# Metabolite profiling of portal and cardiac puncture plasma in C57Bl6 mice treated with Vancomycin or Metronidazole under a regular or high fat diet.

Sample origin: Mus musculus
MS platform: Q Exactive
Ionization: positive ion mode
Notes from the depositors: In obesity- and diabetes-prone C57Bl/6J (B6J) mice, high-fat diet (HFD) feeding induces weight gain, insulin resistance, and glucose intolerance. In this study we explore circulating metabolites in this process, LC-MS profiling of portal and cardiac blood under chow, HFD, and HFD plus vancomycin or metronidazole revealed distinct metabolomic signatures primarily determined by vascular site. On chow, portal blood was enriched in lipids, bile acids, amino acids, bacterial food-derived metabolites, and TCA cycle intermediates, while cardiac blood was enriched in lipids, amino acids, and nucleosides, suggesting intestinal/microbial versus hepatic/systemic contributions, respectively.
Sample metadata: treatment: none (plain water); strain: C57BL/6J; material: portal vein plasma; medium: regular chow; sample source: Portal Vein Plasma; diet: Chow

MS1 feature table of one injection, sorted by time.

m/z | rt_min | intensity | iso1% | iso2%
281.111 | 6.40 | 4.4e5 | - | -
81.017 | 6.40 | 8.1e5 | - | -
121.087 | 6.40 | 3.1e5 | - | -
103.053 | 6.40 | 2.4e5 | - | -
126.065 | 6.40 | 2.3e5 | - | -
560.324 | 6.41 | 9.5e5 | 38 | 12
296.093 | 6.41 | 1.8e5 | - | -
425.078 | 6.41 | 2.0e6 | 19 | 13
121.064 | 6.41 | 1.3e6 | 7 | -
167.015 | 6.41 | 2.9e5 | - | -
524.272 | 6.41 | 2.7e5 | 22 | -
447.060 | 6.41 | 1.7e5 | - | -
626.122 | 6.42 | 7.7e5 | 25 | 15
138.091 | 6.42 | 7.4e5 | 6 | -
615.131 | 6.42 | 2.6e5 | 37 | -
316.209 | 6.42 | 1.8e5 | - | -
205.047 | 6.42 | 2.9e5 | - | -
220.062 | 6.42 | 1.9e5 | - | -
505.307 | 6.42 | 1.7e5 | - | -
244.226 | 6.43 | 3.0e5 | - | -
193.096 | 6.43 | 2.7e5 | - | -
258.191 | 6.43 | 1.8e5 | - | -
501.276 | 6.43 | 1.7e5 | - | -
468.306 | 6.44 | 2.3e5 | - | -
246.015 | 6.44 | 1.1e6 | 15 | -
272.231 | 6.44 | 2.6e5 | - | -
203.052 | 6.45 | 6.8e5 | - | -
277.174 | 6.45 | 3.4e5 | - | -
123.091 | 6.45 | 2.2e5 | - | -
215.092 | 6.45 | 1.5e6 | - | -
264.050 | 6.45 | 5.0e5 | - | -
500.273 | 6.46 | 6.1e5 | - | -
198.184 | 6.46 | 4.5e5 | - | -
315.135 | 6.46 | 8.3e5 | 17 | -
285.288 | 6.46 | 2.2e5 | - | -
441.279 | 6.47 | 4.3e5 | 24 | -
385.376 | 6.47 | 3.2e5 | 29 | -
116.106 | 6.47 | 2.0e5 | - | -
443.295 | 6.47 | 1.5e6 | 20 | -
476.272 | 6.47 | 1.1e6 | 25 | -
256.173 | 6.47 | 1.7e5 | - | -
120.080 | 6.48 | 1.3e6 | 11 | -
333.166 | 6.48 | 1.8e5 | - | -
468.342 | 6.48 | 1.7e5 | - | -
762.459 | 6.48 | 6.2e5 | 37 | -
410.292 | 6.48 | 4.1e5 | - | -
661.313 | 6.48 | 1.7e5 | - | -
353.142 | 6.49 | 7.7e5 | - | -
77.293 | 6.49 | 2.9e5 | - | -
332.164 | 6.49 | 1.4e6 | - | -
639.331 | 6.49 | 5.6e5 | 37 | -
617.349 | 6.49 | 4.8e5 | 36 | -
90.275 | 6.49 | 1.7e5 | - | -
264.194 | 6.50 | 2.6e5 | - | -
452.274 | 6.50 | 1.9e5 | - | -
141.000 | 6.50 | 3.0e5 | - | -
312.186 | 6.50 | 2.3e5 | - | -
354.145 | 6.50 | 1.9e5 | - | -
156.137 | 6.51 | 2.3e5 | - | -
409.288 | 6.51 | 1.7e6 | - | -
449.282 | 6.51 | 1.5e6 | 26 | -
394.182 | 6.51 | 7.3e5 | - | -
167.012 | 6.52 | 1.7e5 | - | -
171.148 | 6.52 | 7.6e5 | 10 | -
100.111 | 6.52 | 7.2e5 | - | -
106.823 | 6.52 | 3.0e5 | - | -
218.047 | 6.52 | 2.7e5 | - | -
272.206 | 6.52 | 8.1e5 | 18 | -
156.101 | 6.52 | 4.1e5 | - | -
128.106 | 6.52 | 4.1e5 | - | -
167.153 | 6.52 | 3.6e5 | - | -
146.153 | 6.53 | 3.6e5 | - | -
396.179 | 6.53 | 2.3e5 | - | -
87.055 | 6.53 | 1.8e5 | - | -
254.196 | 6.53 | 1.6e5 | - | -
214.154 | 6.53 | 5.4e5 | - | -
101.070 | 6.54 | 7.8e5 | - | -
173.077 | 6.54 | 3.7e5 | - | -
102.127 | 6.55 | 9.9e5 | 8 | -
115.069 | 6.55 | 7.8e5 | - | -
204.044 | 6.55 | 3.4e5 | - | -
90.976 | 6.56 | 5.0e5 | - | -
399.305 | 6.56 | 7.5e5 | - | -
200.073 | 6.56 | 8.0e5 | 12 | -
158.153 | 6.56 | 2.2e5 | - | -
217.103 | 6.57 | 1.9e5 | - | -
289.045 | 6.58 | 5.6e5 | 6 | 44
160.132 | 6.58 | 4.6e5 | 6 | -
201.068 | 6.58 | 3.2e5 | - | -
790.566 | 6.58 | 2.5e6 | 53 | -
249.105 | 6.58 | 1.5e6 | 9 | -
520.330 | 6.58 | 8.3e5 | 27 | -
376.164 | 6.58 | 2.2e5 | - | -
456.402 | 6.58 | 2.0e5 | - | -
790.603 | 6.59 | 7.8e5 | 49 | 11
86.071 | 6.59 | 4.2e5 | - | -
467.240 | 6.59 | 1.7e5 | - | -
354.182 | 6.59 | 1.1e6 | 17 | 3
115.063 | 6.59 | 9.3e5 | 3 | -
489.223 | 6.60 | 3.2e5 | - | -
155.081 | 6.60 | 1.8e5 | - | -
766.568 | 6.60 | 1.8e6 | 50 | -
604.350 | 6.60 | 9.4e5 | 25 | -
454.386 | 6.60 | 3.1e5 | 31 | -
411.305 | 6.60 | 1.8e5 | - | -
173.070 | 6.61 | 1.1e6 | 13 | -
764.551 | 6.61 | 2.8e5 | - | -
340.282 | 6.61 | 1.7e5 | 47 | -
415.300 | 6.62 | 4.3e5 | - | -
86.948 | 6.62 | 3.3e5 | - | -
794.597 | 6.62 | 1.8e6 | 51 | -
86.949 | 6.62 | 8.1e5 | - | -
89.617 | 6.63 | 3.2e5 | - | -
427.386 | 6.63 | 2.9e5 | 30 | -
89.615 | 6.63 | 2.3e5 | - | -
272.256 | 6.63 | 1.6e5 | 21 | -
448.339 | 6.63 | 2.2e5 | 40 | -
796.576 | 6.64 | 1.6e6 | 49 | -
792.582 | 6.65 | 1.7e6 | 48 | -
146.092 | 6.65 | 3.3e5 | - | -
86.726 | 6.65 | 3.2e5 | - | -
118.064 | 6.65 | 2.4e5 | 8 | -
795.564 | 6.65 | 2.2e5 | - | -
157.075 | 6.65 | 2.0e5 | - | -
227.078 | 6.65 | 1.8e5 | - | -
87.062 | 6.65 | 1.9e6 | 1 | -
796.612 | 6.65 | 7.5e5 | 42 | -
792.545 | 6.66 | 5.3e5 | 54 | -
87.061 | 6.66 | 2.1e6 | - | -
87.060 | 6.66 | 1.6e6 | - | -
87.174 | 6.66 | 8.1e5 | - | -
159.091 | 6.66 | 5.6e5 | - | -
794.560 | 6.66 | 5.2e5 | - | -
195.639 | 6.66 | 3.3e5 | - | -
428.371 | 6.67 | 8.9e5 | 29 | -
86.726 | 6.67 | 6.1e5 | - | -
778.531 | 6.67 | 5.6e5 | - | -
276.099 | 6.67 | 4.9e5 | 6 | -
86.724 | 6.67 | 4.2e5 | - | -
87.172 | 6.67 | 4.7e5 | - | -
146.059 | 6.67 | 2.2e5 | - | -
329.314 | 6.67 | 1.8e5 | - | -
234.068 | 6.68 | 5.5e5 | 15 | -
768.546 | 6.68 | 5.3e5 | 68 | -
426.355 | 6.68 | 2.7e6 | 26 | -
798.591 | 6.68 | 5.7e5 | 41 | -
779.536 | 6.68 | 2.7e5 | - | -
744.581 | 6.69 | 2.5e5 | - | -
742.569 | 6.69 | 6.1e5 | 50 | -
87.174 | 6.70 | 2.1e6 | - | -
87.172 | 6.70 | 1.4e6 | - | -
87.619 | 6.70 | 4.1e5 | - | -
380.253 | 6.70 | 1.6e5 | - | -
87.508 | 6.70 | 2.3e6 | - | -
87.285 | 6.70 | 9.8e5 | - | -
196.646 | 6.70 | 5.0e5 | - | -
301.119 | 6.70 | 2.9e5 | - | -
196.897 | 6.70 | 2.0e5 | - | -
87.733 | 6.70 | 1.7e5 | - | -
787.520 | 6.70 | 4.8e5 | - | -
84.282 | 6.71 | 2.3e6 | - | -
117.065 | 6.71 | 4.3e5 | - | -
84.393 | 6.71 | 1.3e6 | - | -
209.091 | 6.71 | 4.1e5 | - | -
193.095 | 6.71 | 1.8e5 | - | -
770.561 | 6.72 | 1.2e6 | 48 | -
771.600 | 6.72 | 2.7e5 | - | -
791.617 | 6.72 | 4.0e5 | - | -
84.058 | 6.73 | 2.0e5 | - | -
399.356 | 6.73 | 1.6e5 | - | -
84.507 | 6.74 | 2.0e6 | - | -
424.339 | 6.74 | 7.3e5 | 27 | -
84.729 | 6.74 | 1.7e5 | - | -
84.059 | 6.74 | 3.0e5 | - | -
759.637 | 6.74 | 1.1e6 | 55 | 18
189.889 | 6.74 | 3.4e5 | - | -
773.616 | 6.74 | 2.7e5 | - | -
270.216 | 6.74 | 2.6e5 | - | -
184.072 | 6.75 | 1.3e6 | - | -
84.505 | 6.75 | 8.0e5 | - | -
189.639 | 6.76 | 8.7e5 | - | -
84.507 | 6.76 | 2.4e6 | - | -
746.562 | 6.76 | 1.7e6 | - | -
84.619 | 6.76 | 1.2e6 | - | -
84.617 | 6.76 | 5.5e5 | - | -
159.952 | 6.76 | 1.8e5 | - | -
771.061 | 6.76 | 1.7e5 | - | -
745.587 | 6.77 | 8.0e5 | - | -
769.552 | 6.77 | 3.1e5 | - | -
425.284 | 6.78 | 2.2e5 | - | -
774.627 | 6.78 | 1.9e5 | - | -
744.584 | 6.78 | 1.7e6 | - | -
747.566 | 6.78 | 8.1e5 | 64 | 28
770.054 | 6.78 | 3.3e5 | - | -
781.045 | 6.78 | 2.2e5 | - | -
182.029 | 6.78 | 1.7e5 | - | -
763.591 | 6.79 | 2.5e6 | 21 | 6
746.599 | 6.79 | 2.3e6 | 53 | -
81.616 | 6.79 | 8.5e5 | - | -
718.567 | 6.79 | 6.5e5 | 45 | -
